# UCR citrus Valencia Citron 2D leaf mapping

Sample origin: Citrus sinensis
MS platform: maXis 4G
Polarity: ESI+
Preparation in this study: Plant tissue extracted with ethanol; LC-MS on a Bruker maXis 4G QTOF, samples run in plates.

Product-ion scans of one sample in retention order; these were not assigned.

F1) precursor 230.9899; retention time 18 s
127.0318 <60>,
142.0858 <25>,
172.0493 <17>,
172.0966 <25>,
175.0415 <18>,
186.0464 <20>,
186.0864 <17>,
186.1057 <60>,
188.1012 <17>,
189.0040 <32>,
215.0584 <19>,
221.0091 <23>,
229.1555 <95>,
230.9896 <100>

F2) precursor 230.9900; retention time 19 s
142.9844 <46>,
156.0901 <59>,
160.0503 <54>,
166.0030 <69>,
176.0444 <69>,
186.1037 <64>,
189.0103 <78>,
195.1511 <51>,
207.0743 <49>,
215.0670 <41>,
216.0890 <47>,
229.0860 <100>,
229.1582 <46>,
230.9907 <55>

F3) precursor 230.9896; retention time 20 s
98.0238 <34>,
127.0259 <34>,
176.0070 <36>,
176.0410 <39>,
186.1082 <48>,
187.0415 <38>,
188.0825 <78>,
207.0136 <40>,
209.0522 <63>,
212.0063 <34>,
215.0699 <87>,
221.9603 <41>,
229.0864 <100>,
230.9890 <71>

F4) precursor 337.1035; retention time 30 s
81.0349 <10>,
107.0829 <5>,
111.0135 <10>,
134.9557 <5>,
160.0732 <16>,
201.0530 <9>,
223.9439 <7>,
263.0841 <11>,
296.8302 <5>,
299.0952 <6>,
300.9877 <5>,
319.9532 <7>,
335.0682 <7>,
337.1077 <100>

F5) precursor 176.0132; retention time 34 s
106.9945 <64>,
122.0240 <83>,
129.0211 <64>,
133.9311 <62>,
138.9526 <53>,
150.0125 <57>,
151.0093 <85>,
157.0120 <55>,
157.0855 <79>,
157.9614 <47>,
158.9453 <55>,
158.9687 <68>,
171.0394 <49>,
176.0135 <100>

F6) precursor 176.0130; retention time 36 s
78.9977 <47>,
128.0248 <40>,
133.9373 <62>,
142.9903 <100>,
150.0102 <81>,
157.9939 <72>,
159.1179 <49>,
160.0815 <53>,
173.9807 <36>,
176.0161 <32>

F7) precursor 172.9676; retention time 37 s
84.9598 <17>,
110.0110 <17>,
115.0061 <11>,
132.0045 <9>,
134.0211 <11>,
143.9897 <21>,
148.9764 <10>,
150.0153 <9>,
151.0245 <14>,
162.0073 <18>,
162.0352 <10>,
170.0372 <10>,
170.9969 <9>,
171.0415 <100>

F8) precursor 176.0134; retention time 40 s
96.9947 <16>,
106.9908 <29>,
116.9706 <15>,
125.0024 <36>,
130.0119 <20>,
147.0411 <17>,
152.9958 <17>,
156.9570 <51>,
158.0026 <48>,
158.9562 <16>,
164.9804 <20>,
166.9559 <16>,
173.9443 <18>,
176.0123 <100>

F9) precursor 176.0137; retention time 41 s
113.9625 <37>,
125.0041 <100>,
138.9540 <44>,
140.9620 <26>,
148.0176 <51>,
150.0133 <51>,
151.9380 <33>,
153.9758 <29>,
155.9756 <42>,
156.9617 <61>,
158.0061 <74>,
170.0414 <39>,
170.9644 <30>,
176.0151 <99>

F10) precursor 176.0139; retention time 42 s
106.9882 <53>,
116.0704 <31>,
119.0306 <36>,
129.9783 <30>,
138.9737 <36>,
144.0140 <41>,
147.0283 <71>,
148.9935 <31>,
156.9144 <45>,
158.0063 <100>,
158.9787 <63>,
160.0129 <38>,
167.0284 <33>,
176.0132 <67>

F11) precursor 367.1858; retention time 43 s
142.0683 <5>,
160.0731 <12>,
234.9904 <5>,
238.9192 <5>,
293.9418 <6>,
301.8990 <5>,
304.0148 <6>,
307.8840 <7>,
322.1285 <22>,
329.8694 <7>,
346.0630 <5>,
363.0915 <6>,
365.1303 <18>,
367.1905 <100>

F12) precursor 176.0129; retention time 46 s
91.0516 <26>,
99.0405 <23>,
100.9885 <23>,
106.9895 <80>,
115.9675 <29>,
119.0260 <36>,
124.9954 <24>,
134.9863 <31>,
150.0118 <31>,
152.9890 <30>,
156.9638 <21>,
158.0019 <100>,
158.9627 <28>,
176.0132 <77>

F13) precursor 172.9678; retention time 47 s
84.9618 <100>,
122.9674 <23>,
125.9880 <57>,
142.9843 <24>,
143.9987 <78>,
149.0205 <28>,
149.9982 <43>,
150.0145 <61>,
151.9419 <22>,
154.9744 <61>,
160.0178 <24>,
162.0099 <33>,
171.0407 <32>,
172.9660 <37>

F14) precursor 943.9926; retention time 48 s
142.9380 <7>,
370.0163 <7>,
451.5051 <10>,
483.9792 <8>,
586.8286 <7>,
612.9137 <6>,
630.8934 <7>,
667.1810 <7>,
695.6479 <8>,
741.2670 <7>,
770.8060 <8>,
786.5745 <7>,
849.8110 <8>,
943.9937 <100>

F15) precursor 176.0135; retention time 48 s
125.0029 <56>,
129.0124 <14>,
137.9998 <26>,
139.0075 <22>,
146.9621 <12>,
148.0199 <14>,
156.9636 <57>,
157.0509 <19>,
157.9608 <16>,
158.0019 <89>,
158.9669 <33>,
170.9654 <19>,
172.9721 <16>,
176.0145 <100>

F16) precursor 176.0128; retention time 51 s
132.0026 <33>,
138.9631 <32>,
141.9642 <31>,
148.9759 <30>,
152.9565 <25>,
154.9315 <27>,
156.9587 <71>,
158.0025 <100>,
158.9679 <32>,
166.9427 <31>,
166.9801 <14>,
176.0105 <83>

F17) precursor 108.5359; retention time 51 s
79.7064 <3>,
80.0489 <7>,
87.0037 <5>,
96.0086 <34>,
97.5146 <19>,
98.5127 <100>

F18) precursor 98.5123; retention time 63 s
87.0041 <100>,
90.9485 <11>,
96.0058 <45>

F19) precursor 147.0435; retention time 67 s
91.0519 <6>,
103.0541 <6>,
119.0484 <17>,
130.0063 <6>,
133.9832 <10>,
147.0421 <100>

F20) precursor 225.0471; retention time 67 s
121.0282 <59>,
141.9576 <100>,
146.0573 <68>,
158.9921 <48>,
159.9674 <93>,
183.9935 <51>,
184.9680 <49>,
189.0719 <46>,
201.0503 <58>,
205.0353 <72>,
207.9819 <96>,
216.0525 <51>,
219.0735 <57>,
225.0483 <48>

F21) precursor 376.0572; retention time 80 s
119.0481 <12>,
147.0433 <100>,
148.0474 <11>,
169.0238 <4>,
183.0408 <3>,
199.0588 <5>,
233.0271 <20>,
234.0349 <3>,
257.0305 <4>,
289.0712 <3>,
291.0107 <3>,
297.0262 <3>,
360.2364 <3>,
374.1047 <3>

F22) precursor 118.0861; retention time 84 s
117.1625 <11>,
118.0863 <100>,
118.1223 <9>

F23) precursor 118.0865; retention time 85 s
117.0588 <9>,
117.9633 <9>,
117.9912 <10>,
118.0862 <100>,
118.1240 <19>

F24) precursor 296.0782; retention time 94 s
163.0381 <100>,
164.0422 <10>,
179.0249 <5>,
191.0318 <5>,
203.0210 <10>,
219.0180 <10>,
237.0264 <9>,
255.0544 <9>,
264.0584 <12>,
273.0239 <10>,
273.0642 <77>,
274.0573 <5>,
291.0153 <6>,
291.0348 <8>

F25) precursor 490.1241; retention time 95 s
163.0383 <95>,
164.0420 <9>,
179.0338 <30>,
180.0354 <5>,
193.0438 <6>,
237.0288 <6>,
273.0759 <7>,
309.0250 <6>,
325.0898 <54>,
326.0947 <16>,
331.0962 <8>,
341.0863 <5>,
471.1302 <6>,
490.1229 <100>

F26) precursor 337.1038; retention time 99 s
86.0876 <66>,
105.0461 <60>,
155.1085 <62>,
207.0701 <62>,
250.1246 <70>,
291.0252 <68>,
293.9087 <82>,
294.9131 <70>,
303.0757 <100>,
312.9277 <76>,
313.9323 <76>,
320.1190 <62>,
335.0975 <74>,
335.1628 <86>

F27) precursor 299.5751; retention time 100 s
133.0310 <16>,
159.1163 <11>,
193.0488 <89>,
200.9817 <15>,
206.0293 <13>,
230.9949 <10>,
237.0258 <17>,
266.9500 <12>,
270.0688 <14>,
279.0627 <100>,
280.0653 <12>,
285.0208 <13>,
288.0644 <13>,
297.0731 <15>

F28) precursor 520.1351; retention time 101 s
85.0286 <3>,
193.0485 <75>,
194.0526 <10>,
215.0321 <7>,
219.0163 <5>,
237.0274 <4>,
309.0257 <3>,
327.0360 <3>,
331.0975 <12>,
355.1014 <24>,
356.1061 <8>,
411.0575 <5>,
501.1604 <6>,
520.1355 <100>

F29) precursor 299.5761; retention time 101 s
85.0230 <9>,
128.9878 <9>,
145.0287 <12>,
175.0396 <10>,
178.0265 <16>,
186.9723 <9>,
193.0474 <38>,
194.0483 <14>,
195.0520 <8>,
224.9854 <10>,
270.0600 <11>,
279.0657 <100>,
288.0638 <12>,
297.0700 <13>

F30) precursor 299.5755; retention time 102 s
85.0284 <12>,
93.0674 <18>,
105.0185 <12>,
175.0390 <17>,
176.0736 <13>,
193.0475 <60>,
205.0114 <15>,
217.0773 <17>,
227.0578 <14>,
231.1117 <21>,
251.9566 <12>,
279.0620 <100>,
285.0239 <21>,
286.0859 <15>

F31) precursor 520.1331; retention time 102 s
85.0272 <10>,
129.0499 <7>,
188.0336 <9>,
193.0490 <100>,
194.0526 <14>,
209.0445 <55>,
215.0137 <6>,
237.0226 <6>,
265.0851 <6>,
270.0601 <7>,
331.1017 <23>,
355.1009 <26>,
507.4953 <18>,
520.1333 <63>

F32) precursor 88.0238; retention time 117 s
78.0010 <100>

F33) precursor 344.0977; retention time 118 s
81.0349 <10>,
125.0542 <12>,
134.0604 <100>,
159.0275 <8>,
173.0072 <8>,
229.0938 <10>,
243.1757 <16>,
256.0559 <10>,
259.0278 <8>,
263.0075 <20>,
294.0709 <9>,
326.1232 <8>,
334.0798 <9>,
344.1003 <22>

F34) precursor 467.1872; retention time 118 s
133.0521 <13>,
153.0543 <9>,
153.1270 <76>,
159.1155 <14>,
205.1316 <8>,
259.0770 <13>,
287.2240 <9>,
289.0523 <58>,
306.1090 <8>,
330.0737 <8>,
360.0698 <10>,
460.1091 <8>,
465.2005 <9>,
467.1908 <100>

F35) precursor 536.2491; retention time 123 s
119.0872 <7>,
121.0641 <46>,
122.0685 <8>,
138.0894 <15>,
150.0893 <10>,
152.0656 <9>,
173.0946 <20>,
175.0394 <17>,
191.1070 <20>,
207.0636 <33>,
225.1520 <9>,
281.0920 <7>,
518.2036 <10>,
536.2480 <100>

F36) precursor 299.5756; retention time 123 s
81.0679 <14>,
105.0290 <15>,
181.1077 <17>,
192.0259 <19>,
193.0539 <24>,
194.0641 <16>,
222.0514 <13>,
222.0839 <56>,
231.1014 <20>,
241.1469 <13>,
243.0927 <17>,
278.0008 <16>,
279.0983 <26>,
288.1025 <100>

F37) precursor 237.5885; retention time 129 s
100.0213 <4>,
127.0323 <42>,
128.0378 <4>,
147.0452 <4>,
175.0389 <27>,
176.0451 <4>,
186.1045 <31>,
187.0390 <11>,
203.0713 <100>,
204.0736 <18>,
205.0760 <4>,
230.0946 <52>,
231.0975 <9>,
232.0967 <5>

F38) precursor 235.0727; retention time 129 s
85.0291 <7>,
127.0321 <22>,
129.0536 <6>,
147.0459 <5>,
171.0223 <6>,
171.0462 <15>,
175.0378 <22>,
186.1046 <43>,
187.0404 <18>,
197.0436 <12>,
203.0704 <100>,
204.0712 <6>,
230.0968 <40>,
235.0710 <17>

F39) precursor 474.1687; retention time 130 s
125.0139 <3>,
126.0240 <11>,
127.0331 <26>,
177.0514 <7>,
185.0983 <94>,
186.1017 <22>,
187.0947 <5>,
203.0703 <18>,
204.0708 <3>,
230.0947 <6>,
430.1790 <100>,
431.1810 <25>,
432.1837 <7>,
474.1685 <93>

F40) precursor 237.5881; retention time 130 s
127.0323 <40>,
129.0271 <3>,
129.0689 <3>,
131.0480 <3>,
145.0974 <4>,
147.0432 <6>,
175.0379 <12>,
185.1083 <3>,
186.1074 <17>,
187.0396 <16>,
203.0697 <100>,
204.0759 <16>,
230.0936 <40>,
231.1003 <16>

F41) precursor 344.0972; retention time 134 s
134.0194 <6>,
134.0596 <100>,
135.0632 <13>,
163.0761 <8>,
173.0240 <7>,
175.0414 <7>,
176.0475 <7>,
211.0479 <8>,
229.0370 <7>,
237.1035 <10>,
302.0921 <7>,
314.0752 <7>,
314.1059 <7>,
344.1008 <20>

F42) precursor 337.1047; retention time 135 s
98.9807 <5>,
137.0982 <4>,
165.0035 <4>,
211.0870 <5>,
228.0528 <4>,
229.0860 <37>,
230.0880 <4>,
261.0848 <5>,
278.1057 <4>,
299.1191 <7>,
307.0450 <4>,
335.0979 <5>,
335.2036 <5>,
337.1036 <100>

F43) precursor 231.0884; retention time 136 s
135.0829 <12>,
159.0005 <22>,
163.1514 <19>,
176.0416 <37>,
177.0054 <18>,
177.8923 <16>,
185.0470 <13>,
188.0544 <14>,
195.0611 <14>,
196.0564 <12>,
212.9667 <12>,
215.0630 <32>,
229.0882 <48>,
231.0901 <100>

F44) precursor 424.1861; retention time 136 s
85.0270 <19>,
127.0378 <19>,
145.0499 <28>,
179.1438 <14>,
207.1379 <52>,
225.1478 <100>,
226.1498 <14>,
243.1587 <49>,
265.1377 <14>,
299.1187 <22>,
317.1284 <23>,
341.1259 <16>,
343.1610 <14>,
359.1374 <15>

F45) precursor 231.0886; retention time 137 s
132.0562 <32>,
163.0403 <36>,
175.0381 <77>,
176.0424 <91>,
185.0410 <37>,
188.0447 <46>,
188.0940 <30>,
192.0698 <34>,
198.0369 <40>,
201.9945 <40>,
213.0549 <36>,
218.0691 <48>,
229.0798 <71>,
231.0914 <100>

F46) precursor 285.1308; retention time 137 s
109.0296 <4>,
144.0932 <4>,
159.0748 <4>,
165.0344 <4>,
166.0374 <4>,
185.0392 <4>,
204.8329 <4>,
219.0205 <4>,
226.0548 <6>,
242.0512 <5>,
244.9353 <6>,
263.0797 <5>,
268.0553 <6>,
285.1310 <100>

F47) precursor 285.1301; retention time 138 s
153.0476 <9>,
165.0556 <8>,
169.0139 <9>,
174.0603 <8>,
185.0469 <10>,
200.9989 <14>,
207.1407 <9>,
239.8614 <8>,
258.0835 <17>,
263.0839 <8>,
271.0337 <8>,
280.9646 <9>,
283.1362 <8>,
285.1325 <100>

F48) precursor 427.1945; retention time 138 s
81.0668 <15>,
93.0671 <13>,
105.0694 <12>,
127.0383 <15>,
161.0989 <13>,
204.1036 <15>,
219.0117 <16>,
250.1468 <12>,
296.1373 <13>,
297.0317 <16>,
302.8973 <13>,
379.0416 <15>,
396.0377 <13>,
427.1946 <100>

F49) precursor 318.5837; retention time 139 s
129.0526 <8>,
159.0448 <9>,
175.0401 <8>,
203.0692 <11>,
227.0772 <10>,
229.0845 <8>,
237.0336 <10>,
241.0520 <16>,
245.0793 <35>,
247.0288 <10>,
284.0718 <11>,
307.0767 <100>,
309.0760 <12>,
316.0698 <10>

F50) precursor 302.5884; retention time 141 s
98.9753 <21>,
105.0337 <74>,
143.0013 <24>,
158.9982 <33>,
177.0080 <16>,
201.0068 <29>,
219.0173 <35>,
224.1122 <53>,
237.0270 <44>,
255.0415 <18>,
262.0498 <15>,
279.0370 <100>,
280.0610 <35>,
298.0776 <46>

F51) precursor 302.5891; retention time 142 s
85.0278 <22>,
98.9752 <17>,
105.0335 <100>,
177.0065 <15>,
189.0089 <18>,
191.0405 <14>,
200.0469 <22>,
219.0207 <23>,
224.1067 <72>,
225.1108 <26>,
237.0290 <56>,
279.0393 <64>,
280.0643 <17>,
298.0751 <78>

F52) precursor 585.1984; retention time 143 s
105.0335 <10>,
219.0110 <5>,
224.1071 <21>,
225.1099 <5>,
242.1138 <6>,
279.0379 <10>,
280.0620 <6>,
298.0724 <7>,
303.0895 <8>,
365.1062 <16>,
423.1492 <5>,
426.1541 <11>,
460.1313 <7>,
585.1995 <100>

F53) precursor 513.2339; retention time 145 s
85.0274 <11>,
93.0686 <11>,
120.0789 <11>,
137.0599 <12>,
161.0947 <11>,
203.0737 <10>,
204.1380 <19>,
218.0808 <15>,
222.1521 <18>,
229.1223 <17>,
247.1315 <100>,
248.1375 <25>,
265.1480 <15>,
409.1935 <37>

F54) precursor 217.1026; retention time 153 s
91.0526 <3>,
93.0710 <1>,
103.0551 <1>,
106.0650 <1>,
116.0498 <3>,
121.0647 <100>,
122.0679 <10>,
134.0601 <90>,
135.0633 <9>,
138.0934 <3>,
193.0574 <3>,
209.0948 <2>,
217.1020 <13>

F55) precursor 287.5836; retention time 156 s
105.0344 <100>,
121.0632 <12>,
147.0267 <15>,
159.1243 <13>,
171.9978 <12>,
177.0036 <27>,
182.9937 <21>,
219.0141 <29>,
224.1058 <82>,
229.0880 <20>,
237.0309 <37>,
249.0274 <20>,
265.0334 <12>,
266.1014 <16>

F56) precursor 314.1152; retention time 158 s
97.9930 <28>,
112.9936 <24>,
149.0606 <100>,
150.0614 <33>,
175.0375 <25>,
257.0971 <27>,
265.0618 <28>,
278.1571 <24>,
282.0949 <28>,
294.1190 <24>,
294.9202 <28>,
298.0698 <38>,
302.0262 <25>,
304.1057 <68>

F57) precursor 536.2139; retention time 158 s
105.0347 <26>,
134.0601 <15>,
181.0482 <18>,
203.0754 <15>,
224.1074 <100>,
225.1144 <28>,
226.1126 <15>,
242.1180 <82>,
243.1212 <24>,
246.0861 <15>,
367.0924 <19>,
533.1137 <21>,
533.2839 <21>,
534.1629 <17>

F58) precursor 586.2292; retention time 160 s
174.0874 <11>,
175.0389 <9>,
179.0701 <5>,
200.1060 <4>,
207.0345 <4>,
207.0628 <25>,
208.0689 <5>,
218.1194 <39>,
219.1191 <5>,
228.0980 <6>,
380.1688 <100>,
381.1715 <15>,
433.1007 <3>,
586.2277 <98>

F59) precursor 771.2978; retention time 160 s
105.0331 <10>,
121.0649 <20>,
127.0389 <11>,
138.0898 <15>,
224.1074 <53>,
225.1096 <13>,
228.0997 <6>,
235.1127 <7>,
242.1177 <12>,
476.1480 <6>,
512.1780 <17>,
530.1842 <27>,
548.1995 <6>,
771.2935 <100>

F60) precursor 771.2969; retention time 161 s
121.0666 <12>,
175.0368 <8>,
180.1037 <9>,
216.1064 <6>,
224.1083 <48>,
225.1107 <7>,
323.1147 <6>,
449.0948 <5>,
512.1743 <15>,
513.1790 <6>,
530.1930 <23>,
531.1859 <20>,
706.7100 <7>,
771.2989 <100>

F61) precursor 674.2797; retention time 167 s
121.0659 <22>,
185.0967 <16>,
207.0639 <12>,
213.0913 <97>,
214.0924 <16>,
267.1028 <13>,
303.0884 <15>,
306.0630 <12>,
357.1329 <12>,
375.1428 <21>,
521.1699 <11>,
633.6398 <11>,
671.2385 <11>,
674.2763 <100>

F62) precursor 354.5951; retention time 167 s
125.9941 <13>,
153.0201 <27>,
161.0122 <16>,
186.0181 <14>,
201.0540 <14>,
213.0908 <13>,
269.0043 <16>,
287.0479 <21>,
290.0583 <14>,
303.0851 <40>,
304.1004 <14>,
325.0685 <21>,
334.0828 <100>,
343.0815 <41>

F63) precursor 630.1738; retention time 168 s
85.0290 <12>,
129.0550 <10>,
153.0187 <17>,
177.0523 <19>,
207.0692 <11>,
303.0858 <100>,
304.0905 <11>,
331.0980 <19>,
377.0548 <19>,
395.0679 <13>,
465.1400 <13>,
476.1106 <15>,
611.2025 <11>,
630.1723 <34>

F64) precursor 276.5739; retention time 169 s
124.9914 <15>,
147.0440 <16>,
175.0382 <49>,
179.0250 <13>,
203.0223 <27>,
207.0633 <100>,
221.0327 <32>,
222.0447 <30>,
231.0504 <20>,
234.9524 <25>,
252.9636 <18>,
256.0590 <47>,
263.0418 <16>,
265.0666 <34>

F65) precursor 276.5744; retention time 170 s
143.0030 <24>,
147.0430 <15>,
203.0246 <29>,
203.0692 <18>,
207.0653 <100>,
213.0432 <18>,
222.0493 <28>,
229.9938 <18>,
233.0707 <16>,
234.9517 <22>,
248.9456 <17>,
252.9626 <68>,
257.9666 <42>,
263.0450 <18>

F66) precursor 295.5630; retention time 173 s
110.9745 <11>,
143.0013 <11>,
169.0340 <12>,
175.0387 <42>,
177.0049 <13>,
187.0360 <12>,
189.0514 <15>,
203.0683 <31>,
219.0178 <14>,
227.0684 <19>,
229.0847 <13>,
245.0807 <100>,
284.0551 <75>,
293.0602 <59>

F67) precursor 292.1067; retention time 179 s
111.8984 <4>,
142.0533 <5>,
157.0770 <14>,
178.0258 <4>,
195.0105 <4>,
196.9995 <6>,
201.0138 <4>,
211.0312 <4>,
219.0215 <4>,
221.0384 <6>,
251.0694 <5>,
272.0927 <4>,
280.0882 <17>,
292.1094 <100>

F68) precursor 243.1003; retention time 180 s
131.0485 <28>,
137.1362 <17>,
143.0538 <16>,
161.1338 <53>,
173.0572 <17>,
184.0473 <17>,
189.0530 <98>,
191.1205 <17>,
197.0590 <27>,
201.0603 <20>,
205.0592 <17>,
218.0728 <22>,
227.1151 <16>,
243.0971 <100>

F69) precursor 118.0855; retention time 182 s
99.9692 <9>,
118.0847 <100>

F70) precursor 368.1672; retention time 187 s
121.1007 <10>,
175.0383 <7>,
194.1006 <6>,
207.0658 <12>,
281.1086 <7>,
350.1165 <11>,
350.1597 <50>,
350.6524 <18>,
351.1676 <9>,
359.1652 <88>,
359.6676 <38>,
364.1175 <7>,
366.1423 <13>,
368.1671 <100>

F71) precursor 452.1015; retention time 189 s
121.1066 <3>,
127.0348 <3>,
175.0382 <15>,
176.0401 <6>,
187.0393 <7>,
203.0691 <100>,
204.0735 <15>,
205.0803 <5>,
208.0275 <9>,
219.1237 <3>,
245.0810 <52>,
246.0816 <6>,
406.1217 <4>,
452.1031 <8>

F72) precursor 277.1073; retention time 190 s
180.0651 <12>,
189.0547 <18>,
191.0358 <37>,
203.0177 <15>,
205.0480 <28>,
206.0668 <13>,
206.2451 <13>,
234.9533 <86>,
235.9560 <18>,
252.9633 <19>,
254.9574 <26>,
257.9724 <34>,
258.9696 <21>,
277.1114 <100>

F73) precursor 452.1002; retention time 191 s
130.0538 <8>,
162.0288 <10>,
175.0377 <21>,
176.0458 <8>,
203.0710 <100>,
208.0269 <8>,
245.0814 <39>,
273.0636 <58>,
275.0683 <8>,
288.0881 <95>,
289.0901 <26>,
449.1988 <12>,
450.1355 <40>,
452.1062 <15>

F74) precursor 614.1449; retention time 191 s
177.0306 <51>,
207.0471 <21>,
207.0667 <46>,
208.0687 <20>,
249.0368 <36>,
263.0103 <18>,
265.0765 <19>,
273.0563 <100>,
289.0526 <32>,
396.1625 <22>,
403.0283 <23>,
420.1427 <19>,
580.1465 <28>,
614.1418 <30>

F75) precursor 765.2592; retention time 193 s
413.2383 <6>,
421.1978 <8>,
439.2243 <11>,
457.2234 <7>,
465.1934 <10>,
483.2055 <14>,
501.2266 <9>,
537.1835 <11>,
581.1714 <8>,
599.1813 <8>,
701.2162 <100>,
702.2173 <36>,
703.2219 <14>,
719.2319 <13>

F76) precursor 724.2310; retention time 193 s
213.0424 <11>,
358.1542 <11>,
409.2075 <12>,
421.1978 <13>,
439.2176 <25>,
455.2131 <13>,
501.2132 <12>,
683.2194 <10>,
701.2125 <100>,
702.2123 <16>,
703.2168 <36>,
704.2249 <11>,
719.2266 <15>,
721.3658 <25>

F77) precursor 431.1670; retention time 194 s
153.0654 <6>,
168.0899 <5>,
183.1125 <100>,
184.1165 <11>,
431.1680 <13>

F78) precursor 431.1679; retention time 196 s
153.0672 <7>,
168.0859 <4>,
176.0457 <4>,
183.1127 <100>,
183.2350 <3>,
184.1155 <12>,
208.0711 <3>,
224.1107 <7>,
316.1237 <3>,
352.0868 <4>,
385.0809 <4>,
392.1295 <3>,
429.1798 <4>,
431.1703 <17>

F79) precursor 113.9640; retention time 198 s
90.9448 <17>,
100.9425 <7>,
104.0087 <11>,
111.9927 <13>,
113.9629 <100>

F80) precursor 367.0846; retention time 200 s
171.0919 <7>,
175.0389 <30>,
189.0855 <7>,
203.0121 <6>,
203.0676 <100>,
204.0711 <14>,
207.0661 <7>,
230.1054 <6>,
241.0996 <9>,
245.0792 <20>,
326.1062 <8>,
348.2286 <6>,
351.1685 <7>,
365.1301 <16>

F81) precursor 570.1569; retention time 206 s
131.0495 <10>,
147.0421 <17>,
152.0562 <10>,
177.0333 <42>,
180.0463 <13>,
181.0663 <10>,
226.0525 <60>,
245.0588 <13>,
275.0519 <29>,
306.0700 <10>,
404.0965 <100>,
405.0951 <17>,
552.1486 <42>,
553.1407 <17>

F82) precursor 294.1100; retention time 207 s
128.1141 <13>,
145.0572 <13>,
147.0425 <13>,
189.0361 <14>,
202.0857 <32>,
203.1025 <15>,
236.0543 <14>,
251.0662 <29>,
252.0953 <14>,
262.0700 <13>,
269.0727 <17>,
273.0603 <24>,
274.1365 <28>,
294.1075 <100>

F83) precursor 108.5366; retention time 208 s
87.0045 <100>,
96.0107 <14>,
97.9531 <7>

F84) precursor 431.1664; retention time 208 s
127.0309 <6>,
183.1121 <100>,
184.1188 <18>,
199.0146 <5>,
231.0555 <9>,
240.0790 <6>,
243.0986 <6>,
274.0703 <29>,
300.0137 <5>,
302.0680 <6>,
315.1010 <6>,
326.1198 <5>,
347.1014 <6>,
387.0810 <7>

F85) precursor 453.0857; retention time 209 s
175.0388 <9>,
187.0396 <9>,
188.1505 <1>,
203.0703 <100>,
204.0743 <11>,
215.0720 <1>,
245.0811 <43>,
246.0815 <4>,
259.0391 <1>,
453.0840 <5>

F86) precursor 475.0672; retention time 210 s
175.0430 <8>,
202.1080 <6>,
203.0724 <22>,
204.0758 <7>,
215.0661 <6>,
227.0702 <7>,
229.0860 <19>,
245.0791 <8>,
267.0638 <16>,
285.0750 <17>,
372.0583 <8>,
411.2363 <7>,
466.1753 <6>,
475.0654 <100>

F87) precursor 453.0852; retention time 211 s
175.0391 <17>,
187.0372 <9>,
203.0705 <100>,
204.0724 <14>,
245.0807 <30>,
265.0849 <3>,
288.0883 <11>,
362.9001 <3>,
377.0648 <3>,
388.8905 <3>,
412.4332 <3>,
450.1499 <3>,
451.1523 <5>,
451.2325 <5>

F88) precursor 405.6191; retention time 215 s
119.0482 <26>,
147.0429 <29>,
175.0390 <100>,
207.0640 <60>,
219.0175 <44>,
237.0269 <26>,
261.0288 <18>,
279.0416 <23>,
294.0723 <39>,
294.3005 <17>,
295.0850 <16>,
354.6549 <23>,
356.1755 <20>,
392.7873 <16>

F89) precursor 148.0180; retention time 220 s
86.0189 <10>,
105.0324 <20>,
130.0080 <14>,
132.0088 <8>,
136.0365 <11>,
148.0152 <100>

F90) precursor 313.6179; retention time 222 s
98.9740 <28>,
105.0337 <25>,
135.0829 <19>,
149.0595 <100>,
159.1194 <19>,
163.1120 <26>,
174.8730 <19>,
179.0835 <22>,
238.1044 <31>,
241.1140 <22>,
246.8548 <20>,
258.0935 <34>,
272.1030 <36>,
308.9074 <20>

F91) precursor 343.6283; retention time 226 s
98.9729 <46>,
116.9871 <65>,
119.0869 <35>,
215.0893 <27>,
220.0973 <31>,
229.0979 <100>,
237.0926 <33>,
238.1028 <28>,
250.1050 <45>,
259.1129 <68>,
271.1280 <31>,
272.0986 <24>,
280.1164 <24>,
327.1880 <25>
